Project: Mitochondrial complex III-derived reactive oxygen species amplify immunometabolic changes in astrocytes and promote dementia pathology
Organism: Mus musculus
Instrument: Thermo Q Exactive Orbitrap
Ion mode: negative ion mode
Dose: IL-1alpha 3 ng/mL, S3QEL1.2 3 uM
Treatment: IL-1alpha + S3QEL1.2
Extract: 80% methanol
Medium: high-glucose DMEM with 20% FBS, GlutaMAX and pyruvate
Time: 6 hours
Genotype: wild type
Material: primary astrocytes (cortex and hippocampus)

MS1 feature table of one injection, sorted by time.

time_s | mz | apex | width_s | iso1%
951 | 130.023 | 2.8e4 | 26 | -
955 | 135.031 | 3.8e4 | 19 | -
956 | 158.910 | 4.5e4 | 8 | -
956 | 145.106 | 4.5e4 | 29 | -
956 | 308.072 | 3.1e4 | 72 | -
959 | 233.030 | 8.1e4 | 15 | -
963 | 135.031 | 3.3e4 | 8 | -
963 | 394.906 | 2.8e4 | 21 | -
964 | 341.191 | 3.7e4 | 25 | -
969 | 489.001 | 4.6e4 | 35 | -
970 | 511.000 | 4.6e4 | 39 | -
970 | 135.031 | 4.3e4 | 60 | -
970 | 294.067 | 3.7e4 | 30 | -
972 | 391.040 | 1.9e5 | 37 | -
972 | 209.081 | 1.2e5 | 28 | -
972 | 173.096 | 9.7e4 | 24 | -
972 | 173.098 | 7.3e4 | 19 | -
972 | 211.078 | 4.7e4 | 25 | -
972 | 663.126 | 3.7e4 | 25 | -
972 | 173.045 | 3.1e4 | 39 | -
973 | 467.035 | 7.2e4 | 37 | -
973 | 489.019 | 6.4e4 | 39 | -
973 | 173.095 | 3.8e4 | 26 | -
973 | 233.060 | 3.2e4 | 24 | -
974 | 174.102 | 1.9e5 | 24 | -
974 | 383.193 | 6.6e4 | 19 | -
974 | 739.264 | 3.2e4 | 18 | -
974 | 717.281 | 3.0e4 | 18 | -
975 | 445.193 | 2.8e5 | 20 | 13
975 | 565.152 | 1.0e5 | 23 | -
975 | 489.157 | 6.7e4 | 19 | -
975 | 315.116 | 6.7e4 | 30 | -
975 | 485.026 | 4.8e4 | 26 | -
975 | 258.082 | 4.3e4 | 23 | -
975 | 641.147 | 3.8e4 | 20 | -
975 | 557.304 | 3.7e4 | 16 | -
975 | 236.100 | 3.4e4 | 21 | -
977 | 347.216 | 3.5e5 | 19 | 11
977 | 369.198 | 3.0e5 | 19 | 12
977 | 543.170 | 1.4e5 | 21 | 18
977 | 619.304 | 1.3e5 | 16 | 28
977 | 521.327 | 1.3e5 | 15 | 19
977 | 369.058 | 1.3e5 | 32 | -
977 | 413.022 | 8.6e4 | 41 | -
977 | 353.071 | 4.5e4 | 33 | -
977 | 641.287 | 4.3e4 | 16 | -
977 | 487.014 | 4.1e4 | 30 | -
977 | 397.119 | 2.8e4 | 37 | -
978 | 467.175 | 1.4e5 | 21 | -
978 | 156.078 | 1.1e5 | 24 | -
978 | 337.110 | 9.2e4 | 33 | -
978 | 451.201 | 5.2e4 | 23 | -
978 | 232.924 | 3.9e4 | 72 | -
979 | 375.066 | 1.2e5 | 38 | -
979 | 232.979 | 8.6e4 | 55 | -
979 | 173.957 | 5.1e4 | 54 | -
979 | 587.135 | 4.4e4 | 21 | -
979 | 309.037 | 3.3e4 | 34 | -
979 | 169.098 | 3.1e4 | 126 | -
980 | 174.954 | 3.5e4 | 112 | -
980 | 174.988 | 3.5e4 | 13 | -
980 | 195.086 | 3.1e4 | 28 | -
982 | 235.953 | 1.5e5 | 64 | -
982 | 231.063 | 7.5e4 | 29 | -
982 | 286.912 | 4.8e4 | 66 | -
982 | 209.934 | 4.6e4 | 68 | -
982 | 154.947 | 4.6e4 | 72 | -
983 | 277.089 | 3.1e4 | 32 | -
984 | 313.931 | 3.1e4 | 66 | -
987 | 210.931 | 1.6e5 | 70 | -
987 | 191.011 | 4.0e4 | 24 | -
992 | 121.041 | 3.2e4 | 29 | -
993 | 312.891 | 8.8e4 | 18 | -
993 | 330.901 | 8.7e4 | 17 | -
993 | 253.924 | 3.2e4 | 23 | -
994 | 252.924 | 3.3e5 | 23 | -
994 | 234.914 | 1.7e5 | 23 | -
996 | 187.120 | 1.2e5 | 28 | -
997 | 348.912 | 3.2e4 | 19 | -
1000 | 314.880 | 3.6e4 | 67 | -
1001 | 304.067 | 5.1e4 | 12 | -
1001 | 286.057 | 3.4e4 | 13 | -
1002 | 412.882 | 4.0e4 | 62 | -
1004 | 412.869 | 4.9e4 | 67 | -
1005 | 276.937 | 6.4e4 | 71 | -
1006 | 156.912 | 8.4e4 | 5 | -
1009 | 136.892 | 1.2e5 | 63 | -
1009 | 198.959 | 3.1e4 | 105 | -
1010 | 118.927 | 5.9e4 | 90 | -
1010 | 191.011 | 3.7e4 | 68 | -
1011 | 240.051 | 1.8e5 | 17 | 12
1011 | 440.021 | 1.4e5 | 16 | 15
1011 | 418.039 | 1.3e5 | 16 | 18
1011 | 364.026 | 4.4e4 | 14 | -
1011 | 441.984 | 3.4e4 | 13 | -
1011 | 216.853 | 3.2e4 | 53 | -
1011 | 440.008 | 3.0e4 | 14 | -
1013 | 342.044 | 3.2e5 | 14 | 16
1013 | 419.987 | 2.1e5 | 14 | 20
1013 | 462.003 | 6.6e4 | 14 | -
1013 | 424.035 | 5.7e4 | 16 | -
1013 | 434.864 | 3.9e4 | 68 | -
1013 | 537.998 | 3.1e4 | 14 | -
1015 | 231.992 | 3.1e4 | 13 | -
1017 | 134.895 | 3.7e5 | 63 | -
1017 | 229.954 | 8.3e4 | 27 | -
1017 | 204.938 | 5.6e4 | 27 | -
1017 | 280.909 | 2.9e4 | 61 | -
1018 | 202.943 | 1.4e5 | 27 | -
1018 | 114.934 | 9.7e4 | 61 | -
1018 | 435.045 | 5.4e4 | 17 | -
1018 | 350.861 | 4.5e4 | 48 | -
1018 | 135.895 | 4.5e4 | 62 | -
1018 | 196.910 | 3.9e4 | 61 | -
1018 | 231.949 | 3.5e4 | 30 | -
1018 | 409.890 | 3.1e4 | 58 | -
1018 | 294.905 | 2.9e4 | 64 | -
1019 | 117.929 | 2.3e5 | 63 | -
1019 | 275.872 | 3.1e4 | 57 | -
1020 | 192.911 | 1.5e5 | 62 | -
1020 | 273.883 | 8.8e4 | 55 | -
1020 | 121.031 | 8.0e4 | 233 | -
1020 | 272.992 | 4.2e4 | 24 | -
1020 | 178.884 | 3.7e4 | 57 | -
1022 | 274.872 | 1.8e5 | 57 | -
1022 | 196.903 | 1.3e5 | 55 | -
1022 | 276.895 | 6.4e4 | 67 | -
1022 | 316.889 | 5.1e4 | 58 | -
1022 | 274.880 | 3.8e4 | 53 | -
1023 | 456.847 | 3.0e4 | 67 | -
1024 | 270.102 | 1.0e5 | 270 | -
1024 | 410.880 | 9.8e4 | 68 | -
1026 | 352.849 | 3.3e4 | 54 | -
1028 | 336.887 | 1.2e5 | 68 | -
1028 | 200.943 | 4.7e4 | 71 | -
1030 | 693.724 | 3.4e4 | 16 | 48
1030 | 236.992 | 3.2e4 | 81 | -
1031 | 197.895 | 6.1e4 | 62 | -
1032 | 328.925 | 2.0e5 | 63 | -
1032 | 238.910 | 4.6e4 | 67 | -
1034 | 298.919 | 4.2e4 | 61 | -
1034 | 158.910 | 4.0e4 | 21 | -
1035 | 178.960 | 4.3e4 | 72 | -
1035 | 180.017 | 4.0e4 | 151 | -
1035 | 172.970 | 3.4e4 | 78 | -
1036 | 394.906 | 5.5e4 | 64 | -
1036 | 414.850 | 4.7e4 | 57 | -
1036 | 100.986 | 3.8e4 | 179 | -
1036 | 396.853 | 3.3e4 | 62 | -
1038 | 175.946 | 5.5e4 | 70 | -
1038 | 380.934 | 4.0e4 | 58 | -
1038 | 330.913 | 3.5e4 | 67 | -
1038 | 434.928 | 3.1e4 | 63 | -
1039 | 272.883 | 3.8e5 | 57 | -
1039 | 234.914 | 1.7e5 | 37 | -
1039 | 312.891 | 8.8e4 | 36 | -
1039 | 112.015 | 8.2e4 | 20 | -
1039 | 222.028 | 7.1e4 | 168 | -
1039 | 432.862 | 5.8e4 | 61 | -
1039 | 176.944 | 3.9e4 | 48 | -
1040 | 364.960 | 5.1e4 | 42 | -
1040 | 135.032 | 3.4e4 | 8 | -
1040 | 137.940 | 3.3e4 | 39 | -
1040 | 456.832 | 3.0e4 | 66 | -
1042 | 260.963 | 8.7e4 | 64 | -
1042 | 330.901 | 8.4e4 | 36 | -
1042 | 430.873 | 7.1e4 | 58 | -
1042 | 434.851 | 6.4e4 | 67 | -
1042 | 358.869 | 3.9e4 | 62 | -
1042 | 348.912 | 3.8e4 | 35 | -
1043 | 408.890 | 1.4e5 | 66 | -
1043 | 329.924 | 3.9e4 | 61 | -
1043 | 121.041 | 2.9e4 | 50 | -
1044 | 95.976 | 1.1e5 | 75 | -
1044 | 312.903 | 6.8e4 | 70 | -
1044 | 253.924 | 3.5e4 | 36 | -
1046 | 298.931 | 1.5e5 | 66 | -
1047 | 263.035 | 9.6e4 | 137 | -
1047 | 135.945 | 8.0e4 | 52 | -
1047 | 299.002 | 3.7e4 | 63 | -
1047 | 278.932 | 2.9e4 | 59 | -
1047 | 320.984 | 2.8e4 | 63 | -
1048 | 112.937 | 2.4e5 | 15 | -
1048 | 238.981 | 9.8e4 | 70 | -
1050 | 283.028 | 1.1e5 | 63 | 18
1050 | 292.958 | 8.5e4 | 68 | -
1050 | 269.941 | 5.4e4 | 39 | -
1050 | 365.031 | 4.4e4 | 46 | -
1050 | 196.976 | 4.4e4 | 12 | -
1050 | 407.902 | 4.2e4 | 49 | -
1051 | 99.006 | 2.6e5 | 186 | -
1051 | 260.976 | 2.2e5 | 66 | -
1051 | 256.991 | 1.1e5 | 159 | -
1051 | 181.009 | 9.3e4 | 63 | -
1051 | 454.844 | 3.8e4 | 59 | -
1051 | 494.867 | 3.8e4 | 41 | -
1051 | 254.884 | 3.5e4 | 31 | -
1051 | 246.981 | 3.2e4 | 59 | -
1052 | 250.948 | 1.0e5 | 70 | -
1052 | 223.020 | 9.4e4 | 62 | -
1052 | 342.966 | 5.1e4 | 63 | -
1052 | 135.031 | 3.6e4 | 28 | -
